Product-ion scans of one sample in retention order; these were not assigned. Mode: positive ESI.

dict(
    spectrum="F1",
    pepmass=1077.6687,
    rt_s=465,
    mz=np.array([417.2124,449.2582,462.2525,491.2520,503.2532,531.3105,557.2701,559.3226,591.3322,603.3467,613.3772,629.3561,633.3572,645.3434,677.3983,729.4014,740.4545,743.4333,755.4589,758.4520,769.4547,905.5646,908.5640,915.5270,916.5599,917.5568,918.5998,929.5532,987.5704,988.5796,989.6026,990.6008,1041.6656,1043.6777,1075.6550,1077.6722]),
    intensity=np.array([108,113,138,109,130,121,156,152,129,181,108,116,111,107,103,111,131,139,170,105,143,139,111,262,107,144,128,126,163,119,122,171,211,120,1000,890])
)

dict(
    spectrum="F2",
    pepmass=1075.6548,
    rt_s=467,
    mz=np.array([163.1109,221.1145,333.2011,460.2431,461.2470,491.2623,543.3242,571.3141,599.3440,603.3532,627.3482,643.3586,645.3574,657.3704,683.4321,751.4432,753.4548,755.4714,767.4668,769.4503,771.4489,809.4638,881.5421,883.5557,897.5773,913.5613,915.5388,916.5434,917.5540,929.5599,930.5666,987.5740,989.5821,1041.6558,1042.6488,1075.6554]),
    intensity=np.array([64,89,119,61,88,67,89,62,84,71,93,75,105,62,63,69,85,80,104,103,87,73,108,73,90,93,230,134,163,141,96,104,96,94,84,1000])
)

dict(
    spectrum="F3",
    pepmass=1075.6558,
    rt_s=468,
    mz=np.array([125.0978,293.1323,319.1482,335.2135,417.2179,419.2347,477.2578,515.2670,573.3336,587.3440,628.3553,641.3624,643.3351,645.3536,711.4341,715.4339,741.4559,753.4503,755.4390,757.4542,771.4645,829.4719,895.5470,903.5418,905.5627,913.5656,915.5535,916.5532,917.5517,929.5801,987.5765,988.5607,989.5906,1041.6428,1042.6588,1075.6628]),
    intensity=np.array([127,100,106,125,101,104,148,103,134,125,104,106,110,152,139,186,101,112,191,115,254,152,132,126,131,103,263,203,186,102,132,100,186,133,104,1000])
)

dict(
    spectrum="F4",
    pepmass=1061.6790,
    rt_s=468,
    mz=np.array([181.0469,241.1560,251.1283,305.1374,333.1967,335.2196,405.1828,477.2484,531.3180,557.3350,573.3436,585.3298,643.3663,645.3629,671.4182,699.4682,715.4074,728.4532,741.4572,742.4558,753.4630,755.4573,757.4457,783.4823,785.4691,843.5488,881.5483,899.5478,901.5716,902.5932,915.5732,941.5939,973.5835,974.6047,1059.6577,1061.6798]),
    intensity=np.array([84,99,102,91,93,135,110,84,102,89,95,84,104,102,92,98,88,128,107,100,107,147,132,112,92,137,112,190,188,147,135,86,245,98,525,1000])
)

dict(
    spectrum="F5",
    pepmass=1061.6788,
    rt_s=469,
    mz=np.array([191.1047,207.0996,319.1502,349.2269,352.2291,405.2206,464.2409,513.2982,517.3293,533.3099,547.3425,573.3313,599.3195,603.3468,605.3717,618.3359,629.3579,683.4330,729.4690,741.4774,753.4555,755.4437,769.4376,813.4865,881.5389,885.5566,897.5621,899.5607,901.5818,902.6105,915.5761,971.5831,973.5677,974.5969,1059.6556,1061.6871]),
    intensity=np.array([122,113,114,112,128,209,121,122,118,112,105,118,123,141,143,121,154,119,111,119,105,167,124,111,116,127,107,129,169,115,104,148,113,110,476,1000])
)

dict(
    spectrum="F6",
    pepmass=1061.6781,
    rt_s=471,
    mz=np.array([251.1235,367.2011,389.2270,407.2473,417.2274,447.2321,477.2821,514.2738,517.3158,519.3148,531.2941,589.3393,615.3154,629.3727,671.3752,681.4231,683.4008,683.4462,700.4256,701.4572,717.4429,755.4574,757.4742,783.4662,813.4617,829.4991,883.5579,899.5443,901.5619,917.5843,971.5835,973.5966,974.5804,1058.6448,1059.6569,1061.6663]),
    intensity=np.array([146,101,112,98,100,117,102,112,98,135,141,131,108,114,112,131,103,99,99,100,148,165,157,109,216,108,126,112,251,98,126,188,103,102,452,1000])
)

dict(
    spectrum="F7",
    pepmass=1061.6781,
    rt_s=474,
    mz=np.array([333.2093,335.2189,389.2222,433.2547,445.2128,447.2340,501.2664,557.3509,615.3480,617.3721,629.3702,685.3907,686.4313,700.4352,701.4262,715.4373,716.4316,717.4519,727.4351,741.4492,743.4633,755.4695,757.4786,801.4847,867.5574,868.5651,899.5895,901.5743,902.5580,903.5759,915.5921,925.5647,973.5886,974.5656,1059.6693,1061.6770]),
    intensity=np.array([116,77,64,66,105,81,75,64,66,95,82,78,89,66,90,73,66,65,68,88,65,110,80,70,85,78,68,242,120,87,71,68,145,82,143,1000])
)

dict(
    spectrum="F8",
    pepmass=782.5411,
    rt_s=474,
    mz=np.array([112.0168,151.0727,156.0409,157.0511,184.0751,185.0406,201.0370,202.0440,203.0515,204.0575,238.0841,295.1124,312.1187,313.1245,320.2559,321.2535,326.3759,330.1540,390.2962,391.3019,404.3134,405.3128,420.3091,498.2975,499.3042,554.3254,555.3364,568.3481,582.3625,583.3640,584.3674,602.4744,612.3771,613.3763,764.5294,782.5430]),
    intensity=np.array([96,80,73,60,56,254,1000,269,866,74,65,126,320,354,833,131,143,164,520,116,428,158,94,73,55,381,100,56,253,281,79,58,375,119,213,822])
)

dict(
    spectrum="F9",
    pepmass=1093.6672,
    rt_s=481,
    mz=np.array([333.2022,417.2216,431.2406,489.2450,543.3271,559.3282,573.3404,577.3329,587.3552,589.3334,601.3360,603.3480,615.3524,617.3528,629.3680,631.3517,633.3530,645.3607,673.3596,687.3697,715.4410,727.4447,741.4532,743.4367,749.4475,759.4697,761.4506,762.4497,775.4575,833.4697,887.5536,921.5541,922.5592,923.5634,933.5600,1093.6654]),
    intensity=np.array([94,97,72,81,85,72,69,84,102,141,127,108,131,71,73,110,70,86,91,70,92,116,70,81,84,82,301,141,91,104,79,793,354,128,82,1000])
)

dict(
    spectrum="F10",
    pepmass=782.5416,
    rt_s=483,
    mz=np.array([96.0942,112.0543,119.0825,121.1049,123.0856,155.1071,163.1167,169.1178,173.1255,184.0756,193.1240,202.0463,208.1369,229.1463,262.2340,279.2111,319.1821,320.2570,369.3129,384.1544,394.2675,458.3220,459.3428,467.3761,491.2649,504.3439,612.3754,638.3204,638.3901,639.2988,639.3896,640.3959,750.5156,764.5459,765.5129,782.5381]),
    intensity=np.array([26,30,27,45,41,26,29,28,45,49,29,42,31,26,26,29,26,49,28,47,30,38,35,26,27,27,46,31,1000,40,292,88,45,45,30,132])
)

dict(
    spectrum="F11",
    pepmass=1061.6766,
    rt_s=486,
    mz=np.array([333.2014,335.2166,417.2240,461.2534,465.2491,487.2633,545.3506,573.3314,587.3494,589.3378,615.3473,617.3680,629.3569,635.4243,699.4342,713.4602,715.4406,729.4503,741.4517,745.4565,755.4719,756.4688,801.4916,813.4800,843.5622,844.5649,887.5519,889.5622,901.5709,939.5807,973.5895,974.5895,975.5983,1027.6768,1059.6587,1061.6770]),
    intensity=np.array([122,108,79,80,84,87,79,79,102,80,108,84,104,187,97,88,93,78,101,86,109,85,80,100,177,97,82,154,87,107,581,319,120,86,163,1000])
)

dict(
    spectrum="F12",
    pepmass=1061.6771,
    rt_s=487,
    mz=np.array([333.2017,335.2176,505.2809,531.3312,571.3585,587.3574,613.3713,629.3680,643.3776,671.3910,683.4509,699.4535,717.4548,725.4560,729.4518,741.4555,755.4720,783.4662,801.4851,813.4792,814.4802,827.4954,843.5573,867.5670,883.5579,889.5754,901.5731,902.5693,939.5926,940.5864,955.5759,973.5905,974.5944,975.5970,1059.6711,1061.6790]),
    intensity=np.array([116,73,57,61,64,80,62,116,79,60,77,56,60,64,88,70,92,57,73,141,66,86,74,58,56,60,104,64,63,62,72,789,483,172,104,1000])
)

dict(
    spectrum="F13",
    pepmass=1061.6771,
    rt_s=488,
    mz=np.array([317.2109,333.2034,335.2177,557.3452,587.3575,613.3691,629.3654,641.3696,643.3795,671.3793,683.4451,699.4525,715.4529,729.4539,737.4595,741.4533,749.4487,755.4742,779.4772,795.4709,811.5014,813.4792,814.4818,827.4945,843.5610,867.5563,885.5048,901.5670,921.5698,939.5797,955.5795,973.5886,974.5941,975.5979,1043.6610,1061.6791]),
    intensity=np.array([56,94,92,60,79,61,144,72,69,63,86,87,71,74,56,79,56,99,58,83,73,158,83,69,97,61,74,113,55,72,83,705,428,145,62,1000])
)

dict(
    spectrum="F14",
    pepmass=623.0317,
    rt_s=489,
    mz=np.array([125.9933,269.9371,289.9430,290.9268,291.9403,311.9449,329.9568,331.9533,333.9470,351.9571,352.9444,353.9561,373.9626,393.9704,395.9673,411.9809,413.9781,415.9719,455.9865,457.9787,475.9938,477.9882,478.9864,540.0059,541.0096,558.0169,559.0187,623.0327]),
    intensity=np.array([37,41,76,33,42,36,34,130,34,78,40,43,42,221,46,37,147,136,191,43,216,395,40,1000,116,303,46,897])
)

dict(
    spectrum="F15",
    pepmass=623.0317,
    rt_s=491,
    mz=np.array([247.9314,269.9359,274.9315,287.9457,289.9434,290.9309,291.9375,311.9469,329.9556,331.9532,333.9492,351.9582,353.9562,373.9645,391.9745,393.9696,395.9661,413.9759,415.9724,455.9859,457.9828,475.9924,477.9877,478.9862,540.0056,541.0076,558.0159,559.0216,623.0309]),
    intensity=np.array([41,41,37,53,68,41,37,36,46,121,49,82,57,39,41,260,45,142,140,219,66,239,375,40,1000,129,345,43,909])
)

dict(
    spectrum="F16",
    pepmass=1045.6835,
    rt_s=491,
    mz=np.array([333.2005,335.2184,405.2231,555.3337,571.3606,587.3508,601.3745,617.3608,629.3596,697.4065,699.4507,701.4604,715.4693,717.4537,729.4485,733.4459,743.4618,755.4658,767.4892,773.4752,797.4981,798.4841,812.5081,867.5632,869.4977,885.5671,886.5779,899.5857,901.5745,917.5714,957.5892,958.5963,959.5963,1027.6754,1043.6685,1045.6792]),
    intensity=np.array([114,77,94,74,69,116,66,68,103,71,132,90,88,89,73,81,115,117,94,74,120,75,68,86,99,218,128,69,86,69,525,340,86,70,93,1000])
)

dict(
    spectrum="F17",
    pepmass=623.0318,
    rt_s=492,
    mz=np.array([269.9369,289.9438,311.9465,331.9537,351.9605,352.9438,353.9553,393.9689,413.9763,415.9719,455.9870,457.9839,475.9925,477.9887,478.9880,540.0058,541.0070,558.0173,559.0185,623.0322]),
    intensity=np.array([40,57,41,84,77,37,50,204,118,129,168,58,174,347,38,891,121,313,37,1000])
)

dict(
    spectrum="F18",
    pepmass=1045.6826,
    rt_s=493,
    mz=np.array([333.2027,557.3395,571.3617,587.3568,589.3366,603.3485,613.3752,629.3675,643.3765,699.4454,701.4615,715.4387,715.4758,717.4510,733.4462,739.4705,741.4574,742.4601,755.4717,773.4848,797.4830,798.4903,811.4962,813.4802,867.5626,868.5640,883.5768,885.5734,886.5753,899.5858,901.5686,957.5948,958.5995,959.5991,1043.6624,1045.6808]),
    intensity=np.array([76,80,88,91,99,93,74,107,74,75,73,92,85,92,85,118,132,80,152,109,158,83,94,80,160,83,99,232,146,116,84,549,323,121,101,1000])
)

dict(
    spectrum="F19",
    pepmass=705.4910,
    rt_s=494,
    mz=np.array([109.1038,184.0751,195.0980,198.0491,207.0995,211.0580,223.1326,263.1277,295.1532,319.2218,323.1397,335.1448,335.2197,340.3151,373.2361,405.2192,407.2357,423.2341,424.2319,435.2347,446.2597,463.2738,475.2629,487.2637,488.2688,489.2660,504.3767,557.3439,558.3547,559.3576,575.3551,576.3566,577.3728,599.3959,617.4023,618.4025]),
    intensity=np.array([212,189,128,96,255,197,113,216,223,165,120,223,317,278,121,135,139,620,123,285,118,249,173,1000,299,152,136,339,128,129,557,297,164,119,317,108])
)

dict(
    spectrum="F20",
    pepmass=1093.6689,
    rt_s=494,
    mz=np.array([181.0457,265.1387,333.2041,377.2276,389.2342,393.2254,417.2245,431.2291,433.2131,443.2352,449.2411,461.2509,503.2647,515.2563,547.3242,574.3406,577.3314,587.3201,589.3394,601.3327,602.3414,603.3632,615.3516,617.3640,645.3739,687.3733,715.4332,727.4429,749.4510,761.4513,762.4702,769.4464,921.5558,933.5550,934.5756,1093.6670]),
    intensity=np.array([246,260,261,230,295,327,271,233,216,217,280,485,284,224,289,226,321,257,390,275,217,248,289,229,270,234,274,221,276,433,235,217,399,299,293,1000])
)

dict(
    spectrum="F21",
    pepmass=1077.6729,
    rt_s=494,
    mz=np.array([139.1151,281.1390,291.1618,309.1309,319.1524,333.2026,349.1991,405.2256,433.2152,445.2536,447.2330,449.2501,465.2438,489.2723,503.2599,515.3319,531.3262,545.2687,564.6449,577.3362,603.3492,615.3517,645.3513,657.3573,659.3702,660.3857,673.3892,727.4166,733.4564,745.4502,783.4708,903.5414,905.5577,906.5720,1075.6616,1077.6765]),
    intensity=np.array([143,156,150,134,136,147,268,194,170,143,167,159,193,173,134,196,153,133,218,137,140,181,207,236,179,134,136,138,154,134,192,137,368,279,323,1000])
)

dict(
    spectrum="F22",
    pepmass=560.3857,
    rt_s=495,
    mz=np.array([197.0381,215.0452,271.1076,291.0767,347.1401,348.1450,403.2033,404.2054,405.2080,459.2668,460.2681,515.3260,516.3336]),
    intensity=np.array([35,24,31,109,360,51,1000,283,36,430,105,151,63])
)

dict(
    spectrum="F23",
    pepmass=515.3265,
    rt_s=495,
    mz=np.array([107.0496,115.0832,123.0445,152.1048,163.1102,175.1454,185.1353,186.0970,189.1216,193.0913,196.1128,197.0182,197.0388,215.0466,233.1252,267.0884,273.0547,291.0771,292.0838,293.0881,324.2818,329.1190,347.1397,347.2661,348.1393,349.1472,350.1617,372.3506,385.1906,403.2015,404.2064,405.2009,441.2610,459.2618,512.5050,513.3906]),
    intensity=np.array([26,26,23,27,21,26,24,31,26,27,23,30,133,99,25,22,23,520,39,24,23,33,773,24,185,34,24,42,27,1000,221,26,25,175,23,23])
)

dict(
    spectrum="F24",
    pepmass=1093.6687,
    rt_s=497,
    mz=np.array([195.1016,237.1107,249.1109,251.1230,265.1447,266.1407,293.1352,365.1563,377.2298,389.2247,393.2172,405.2209,431.2436,459.2382,461.2518,477.2395,515.2590,543.3290,559.3370,575.3340,603.3448,605.3351,615.3529,629.3604,633.3653,645.3588,649.3478,661.3510,671.4431,699.3793,749.4469,787.4648,921.5616,922.5695,977.5854,1093.6685]),
    intensity=np.array([142,136,200,182,159,135,135,198,226,153,187,130,134,149,143,172,129,132,138,135,195,155,164,162,185,223,173,160,190,146,136,180,182,140,131,1000])
)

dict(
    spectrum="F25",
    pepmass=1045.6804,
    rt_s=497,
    mz=np.array([333.1999,335.2164,505.2737,531.3341,557.3412,589.3369,612.3639,615.3500,681.4260,699.4474,711.4277,715.4473,729.4595,741.4549,743.4617,755.4664,771.4763,795.4728,797.4809,811.4953,825.5513,849.5471,857.5413,865.5470,869.5074,873.5677,883.5598,884.5703,885.5660,886.5803,955.5795,956.5812,957.5910,958.5922,1043.6677,1045.6804]),
    intensity=np.array([144,122,128,118,126,115,116,161,119,113,129,123,146,132,130,123,135,192,193,117,143,168,122,125,123,116,319,168,124,115,538,229,494,248,1000,937])
)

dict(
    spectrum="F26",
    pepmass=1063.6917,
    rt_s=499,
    mz=np.array([333.2026,405.2226,573.3389,577.3348,589.3372,601.3386,601.3716,603.3534,615.3522,617.3668,629.3689,643.3676,683.4482,715.4510,727.4565,729.4634,731.4609,743.4699,755.4678,769.4584,815.4899,869.5789,889.5672,890.5732,899.5590,901.5974,903.5815,904.5839,917.6042,933.5582,934.5624,975.5995,976.6102,1029.6893,1061.6848,1063.6923]),
    intensity=np.array([84,52,48,46,87,48,48,58,51,64,57,48,48,62,55,85,48,66,55,47,54,47,95,75,47,61,147,74,53,120,59,81,76,89,159,1000])
)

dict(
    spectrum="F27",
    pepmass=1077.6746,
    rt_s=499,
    mz=np.array([181.0489,251.1296,333.2006,351.2116,361.1679,365.1549,377.2302,405.2212,431.2481,433.2125,447.2349,449.2458,461.2515,465.2456,477.2465,519.2579,531.2947,561.3318,587.3570,589.3361,599.3635,601.3414,603.3473,615.3461,621.3651,631.3419,633.3549,645.3589,687.4409,689.3894,701.3920,717.3833,733.4579,789.4759,905.5603,1077.6714]),
    intensity=np.array([159,178,298,218,151,185,146,244,198,177,154,181,210,226,164,141,188,243,138,303,198,164,169,303,192,251,243,245,191,171,180,176,143,169,417,1000])
)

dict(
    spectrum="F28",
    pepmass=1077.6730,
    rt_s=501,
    mz=np.array([109.1027,181.0448,265.1442,281.1390,333.2046,393.2216,405.2281,449.2443,473.2559,477.2467,505.2718,517.2783,559.3410,575.3413,577.3384,578.3415,587.3522,615.3477,617.3384,631.3336,633.3577,643.3712,645.3599,659.3751,661.3693,671.3792,672.4449,687.3676,701.4066,715.4276,759.4566,771.4731,805.4888,905.5718,906.5669,1077.6805]),
    intensity=np.array([146,162,172,139,162,177,164,231,193,147,206,137,168,168,196,207,173,201,162,146,235,155,184,210,202,139,153,181,146,147,168,264,144,223,242,1000])
)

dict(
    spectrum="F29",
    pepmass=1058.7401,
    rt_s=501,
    mz=np.array([109.1038,121.1039,133.1020,135.0834,135.1187,137.0982,139.1107,177.1273,189.1128,227.1286,229.1462,241.1439,241.1951,259.2044,263.2374,275.1976,277.2163,337.2739,395.2386,589.3307,601.3461,603.3521,617.3639,629.3637,729.4550,739.4762,757.4887,773.4429,813.4848,889.5667,901.6052,903.5803,917.5964,933.5541,975.6234,1058.7473]),
    intensity=np.array([1000,327,298,330,516,356,291,305,363,333,445,406,296,474,396,579,456,287,303,325,311,346,386,289,327,362,351,311,341,412,302,808,347,343,312,542])
)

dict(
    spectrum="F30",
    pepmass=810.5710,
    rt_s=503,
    mz=np.array([112.0145,113.0252,123.1195,156.0411,157.0539,185.0429,201.0392,202.0441,203.0522,229.1410,269.1871,273.1849,275.2040,295.1179,312.1188,313.1227,330.1542,331.1568,348.2842,349.2920,402.2830,413.2567,418.3314,419.3406,432.3445,448.3352,526.3364,582.3680,610.3970,611.4041,640.3965,641.4048,641.4444,642.4135,792.5598,810.5746]),
    intensity=np.array([78,95,87,107,86,255,1000,177,753,78,85,92,194,144,461,291,197,88,447,140,83,99,565,155,306,189,124,215,279,275,268,135,99,88,144,697])
)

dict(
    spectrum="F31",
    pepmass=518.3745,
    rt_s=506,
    mz=np.array([249.0668,305.1297,306.1322,361.1917,362.1950,363.1997,417.2542,418.2567,473.3163,474.3203]),
    intensity=np.array([58,285,53,1000,197,35,408,94,101,35])
)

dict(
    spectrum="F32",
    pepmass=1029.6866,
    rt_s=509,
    mz=np.array([333.2003,335.2185,433.2514,505.2753,557.3500,571.3506,613.3715,669.4146,683.4360,699.4333,701.4528,702.4529,717.4525,743.4651,755.4749,757.4885,769.4902,781.4817,782.4801,797.4883,811.4918,843.5515,851.5641,852.5701,866.5694,867.5839,869.5817,870.5645,871.5726,939.5826,941.5971,942.5994,943.6202,1011.6763,1027.6671,1029.6929]),
    intensity=np.array([160,279,148,145,245,195,215,172,166,199,205,151,194,174,151,319,205,335,151,193,160,203,206,178,181,198,541,183,186,183,639,457,168,150,232,1000])
)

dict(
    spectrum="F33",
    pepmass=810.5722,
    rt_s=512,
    mz=np.array([99.0857,151.1138,157.1038,175.1095,183.1364,189.1126,201.0359,227.1795,241.1944,263.2010,269.1574,277.2123,287.1985,291.1920,301.2219,340.1395,348.2881,349.2872,353.2375,383.2386,384.1648,385.1576,485.3239,503.3396,541.3793,626.3871,640.4124,666.4211,667.4199,668.4260,778.5463,780.5890,792.5555,793.5491,794.5847,810.5700]),
    intensity=np.array([38,43,40,33,31,46,63,29,29,39,45,47,30,48,42,29,107,33,42,34,115,37,30,38,30,38,69,1000,505,93,59,33,114,37,48,217])
)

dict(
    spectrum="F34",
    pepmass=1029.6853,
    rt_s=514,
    mz=np.array([181.0494,265.1443,317.2139,335.2127,417.2612,487.2716,517.3527,531.3283,545.3420,585.3786,601.3624,629.3653,633.3682,667.4013,669.3981,683.4437,697.3878,699.4551,701.4636,739.4810,741.4677,743.4669,755.4894,757.4774,767.4707,769.4716,785.4771,789.4943,811.5685,823.5147,857.5828,939.5799,941.6091,942.6060,1027.6687,1029.6923]),
    intensity=np.array([192,193,214,225,194,232,191,203,219,194,207,229,234,224,191,185,183,187,180,214,239,214,251,386,354,315,359,213,200,198,309,315,369,243,596,1000])
)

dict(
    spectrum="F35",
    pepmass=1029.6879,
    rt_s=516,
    mz=np.array([317.1640,317.2156,333.2078,335.2165,429.2559,433.2504,545.3406,547.3240,571.3644,595.3592,597.3702,599.3567,601.3804,629.3713,669.3971,683.4413,685.4219,699.4441,717.4519,755.4561,757.4832,769.4776,835.4941,841.5142,853.5061,854.5162,855.5499,857.5596,907.5834,908.5946,923.5769,941.5922,942.5932,943.6038,1027.6602,1029.6832]),
    intensity=np.array([138,161,140,348,143,158,137,171,169,138,152,163,139,148,214,160,153,143,145,204,192,157,141,184,474,271,190,157,180,198,312,1000,447,222,300,754])
)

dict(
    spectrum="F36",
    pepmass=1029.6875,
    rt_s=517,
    mz=np.array([253.0675,317.2092,333.2024,335.2204,433.2533,445.2574,517.3451,557.3439,587.3491,613.3710,629.3650,643.3795,656.3853,669.4020,683.4504,723.4757,727.4711,739.4742,740.4769,755.4746,757.4751,769.4842,781.4893,795.4989,811.5756,835.4940,853.5078,854.5156,907.5944,908.5897,923.5930,924.5923,941.6005,942.5986,943.6069,1029.6824]),
    intensity=np.array([125,109,136,225,154,109,146,115,117,120,138,119,105,121,108,122,109,202,134,184,146,114,124,116,170,152,420,262,184,107,244,113,1000,504,172,628])
)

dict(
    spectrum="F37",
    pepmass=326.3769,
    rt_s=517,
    mz=np.array([97.1042,99.0323,102.0912,119.0919,121.1036,135.1104,137.0944,145.1007,152.1064,186.1884,200.1973,204.1781,214.1764,237.1459,242.1058,257.0685,282.2709,282.3001,283.3279,284.2998,307.1533,324.2876,324.3244,324.3547,326.3744]),
    intensity=np.array([36,39,60,29,37,32,35,48,33,55,44,40,30,34,32,55,31,30,33,44,40,32,153,49,1000])
)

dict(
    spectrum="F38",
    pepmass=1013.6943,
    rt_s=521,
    mz=np.array([105.0737,109.1027,195.0595,210.1494,243.2090,253.0696,317.2147,333.2023,335.2166,375.2492,377.2344,433.2559,437.2446,517.3495,545.3049,589.3738,613.3624,655.3998,701.4564,727.4820,741.4942,743.4705,797.4869,810.5600,837.5163,838.5145,867.5978,885.5831,907.5876,908.6000,925.6050,926.6064,927.6117,995.6711,1011.6768,1013.6926]),
    intensity=np.array([182,255,158,150,165,295,194,352,389,172,177,158,165,282,162,154,162,182,182,187,188,302,149,167,333,180,158,150,313,160,1000,502,171,228,240,834])
)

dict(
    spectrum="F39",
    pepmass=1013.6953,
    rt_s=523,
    mz=np.array([317.2042,335.2198,557.3444,571.3635,627.3860,683.4472,685.4688,701.4370,701.4631,713.4770,739.4792,741.4868,753.4897,765.4932,766.4946,779.5043,781.4910,782.4927,795.5127,813.5265,835.5772,837.5162,838.5177,849.5850,853.5822,854.5859,867.5820,907.6023,908.5865,909.6001,923.5933,925.6022,926.6057,927.6078,979.6746,1013.6973]),
    intensity=np.array([100,211,99,126,114,104,109,105,121,104,132,194,99,119,103,121,246,108,124,125,112,300,160,118,216,156,179,307,140,105,100,1000,506,265,106,724])
)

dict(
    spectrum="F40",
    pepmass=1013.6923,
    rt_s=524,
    mz=np.array([317.2125,335.2218,557.3439,613.3677,629.3710,641.3760,683.4653,685.4613,686.4664,701.4586,715.4804,739.4852,741.4948,742.4918,751.4681,755.5043,765.4883,773.4804,781.4819,782.5037,795.5034,835.5654,836.5784,837.5071,838.5203,851.5881,853.5847,854.5880,867.6019,885.5782,907.5885,908.5977,925.6025,926.6050,927.6121,1013.6954]),
    intensity=np.array([165,178,149,178,230,131,187,216,134,275,160,146,289,157,135,137,168,180,311,142,144,143,133,312,144,192,226,221,172,140,213,169,854,651,208,1000])
)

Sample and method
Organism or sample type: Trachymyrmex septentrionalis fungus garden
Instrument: maXis
Run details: time: day 0; extract: dichloromethane:methanol 2:1; material: fungus garden; treatment: untreated (dry)
Dataset: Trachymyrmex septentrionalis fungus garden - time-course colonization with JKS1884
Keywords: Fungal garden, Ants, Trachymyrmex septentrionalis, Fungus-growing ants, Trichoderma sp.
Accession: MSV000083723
